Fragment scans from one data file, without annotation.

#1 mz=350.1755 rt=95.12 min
350.1755[100].
